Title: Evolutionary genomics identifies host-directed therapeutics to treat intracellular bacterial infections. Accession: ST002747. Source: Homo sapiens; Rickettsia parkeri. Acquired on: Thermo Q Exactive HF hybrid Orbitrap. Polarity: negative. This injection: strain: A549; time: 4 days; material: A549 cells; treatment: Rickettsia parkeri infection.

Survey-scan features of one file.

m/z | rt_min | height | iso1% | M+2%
756.3199 | 4.29 | 2.7e5 | - | -
939.5234 | 4.30 | 7.6e5 | 43 | -
1567.0073 | 4.30 | 5.9e5 | 95 | -
693.4708 | 4.30 | 5.6e5 | - | -
809.5377 | 4.30 | 4.3e5 | - | -
359.1533 | 4.30 | 2.1e5 | - | -
658.4460 | 4.30 | 2.2e5 | - | -
646.3026 | 4.31 | 6.6e5 | 29 | -
804.1975 | 4.31 | 2.3e5 | - | -
459.3269 | 4.32 | 6.7e5 | 38 | -
652.4560 | 4.32 | 3.2e5 | - | -
871.5505 | 4.33 | 1.4e6 | 57 | 25
736.3304 | 4.33 | 7.8e5 | - | -
678.4716 | 4.33 | 5.5e5 | 43 | -
1594.0474 | 4.33 | 4.8e5 | - | -
666.4722 | 4.33 | 4.6e5 | 37 | -
738.5085 | 4.33 | 2.4e5 | - | -
694.4739 | 4.33 | 2.2e5 | - | -
692.4875 | 4.33 | 9.2e5 | - | -
301.7884 | 4.33 | 8.0e5 | - | -
966.5406 | 4.33 | 3.8e5 | - | -
803.1974 | 4.33 | 3.3e5 | - | -
280.2362 | 4.33 | 2.2e5 | - | -
239.0593 | 4.34 | 4.9e5 | - | -
223.0278 | 4.34 | 4.9e5 | - | -
742.3047 | 4.34 | 4.1e5 | - | -
775.5615 | 4.34 | 3.7e5 | - | -
425.3635 | 4.35 | 3.9e5 | - | -
451.3101 | 4.35 | 3.1e5 | - | -
1466.9772 | 4.35 | 3.0e5 | - | -
271.2278 | 4.35 | 2.4e5 | - | -
464.3303 | 4.36 | 1.7e6 | - | -
965.5376 | 4.36 | 7.3e5 | - | -
493.3637 | 4.36 | 4.7e5 | - | -
728.2890 | 4.36 | 4.1e5 | - | -
221.1355 | 4.36 | 3.3e5 | - | -
463.3091 | 4.36 | 2.1e5 | - | -
983.4609 | 4.36 | 2.0e5 | - | -
546.3836 | 4.36 | 5.3e5 | - | -
1595.0574 | 4.36 | 4.7e5 | 70 | -
1492.9982 | 4.36 | 3.5e5 | - | -
1532.0329 | 4.36 | 2.9e5 | 48 | -
951.5205 | 4.36 | 2.4e5 | - | -
1582.0494 | 4.36 | 2.4e5 | - | -
639.5204 | 4.36 | 2.2e5 | - | -
418.3254 | 4.36 | 2.0e5 | - | -
220.8844 | 4.37 | 6.0e5 | - | -
221.1417 | 4.37 | 2.5e5 | - | -
220.8912 | 4.38 | 4.4e5 | - | -
1051.2556 | 4.38 | 4.1e5 | - | -
1542.0244 | 4.38 | 4.0e5 | 81 | -
1570.0511 | 4.38 | 3.3e5 | 87 | -
1518.0154 | 4.38 | 2.3e5 | 139 | -
1597.0743 | 4.39 | 3.1e5 | - | -
1555.0162 | 4.39 | 2.3e5 | - | -
794.5568 | 4.39 | 2.3e5 | - | -
1407.0195 | 4.39 | 3.6e5 | - | -
625.5052 | 4.39 | 2.6e5 | - | -
411.3842 | 4.39 | 2.5e5 | - | -
1558.0646 | 4.40 | 6.3e5 | 96 | 49
267.2328 | 4.40 | 2.5e5 | - | -
1434.0377 | 4.41 | 5.9e5 | - | -
233.1543 | 4.41 | 3.1e5 | - | -
659.5120 | 4.41 | 1.9e6 | 46 | -
1408.0908 | 4.41 | 4.5e5 | - | -
1508.0527 | 4.41 | 2.9e5 | - | -
333.2797 | 4.41 | 2.1e5 | - | -
716.5358 | 4.42 | 1.9e6 | 39 | -
787.5344 | 4.42 | 1.3e6 | - | -
769.5039 | 4.42 | 1.1e6 | 69 | -
815.5542 | 4.42 | 4.0e5 | - | -
817.5243 | 4.42 | 3.9e5 | 61 | -
1545.0450 | 4.42 | 3.5e5 | 71 | -
903.5617 | 4.42 | 3.4e5 | - | -
292.1918 | 4.42 | 3.1e5 | - | -
1421.0420 | 4.42 | 2.7e5 | - | -
1520.0340 | 4.42 | 2.2e5 | - | -
736.5266 | 4.42 | 2.0e5 | - | -
785.5340 | 4.43 | 1.5e6 | - | -
590.4199 | 4.43 | 8.9e5 | 34 | -
1433.0314 | 4.43 | 8.7e5 | - | -
748.5104 | 4.43 | 5.1e5 | - | -
801.5404 | 4.43 | 4.2e5 | - | -
1435.0395 | 4.43 | 3.5e5 | - | -
1534.0679 | 4.43 | 2.9e5 | 92 | -
675.3903 | 4.43 | 2.5e5 | - | -
331.2657 | 4.43 | 2.0e5 | - | -
836.5466 | 4.44 | 6.5e5 | - | -
867.5403 | 4.44 | 5.0e5 | 71 | -
1492.0045 | 4.44 | 4.3e5 | 80 | -
658.3999 | 4.44 | 2.7e5 | - | -
590.2557 | 4.44 | 8.3e5 | 30 | -
584.2991 | 4.44 | 6.7e5 | 40 | -
780.4803 | 4.44 | 6.0e5 | 49 | -
394.2628 | 4.44 | 2.9e5 | - | -
466.3022 | 4.44 | 2.3e5 | - | -
389.3425 | 4.45 | 1.1e6 | 29 | -
684.4617 | 4.45 | 5.5e5 | - | -
325.3112 | 4.45 | 2.6e5 | - | -
287.9942 | 4.45 | 2.2e5 | - | -
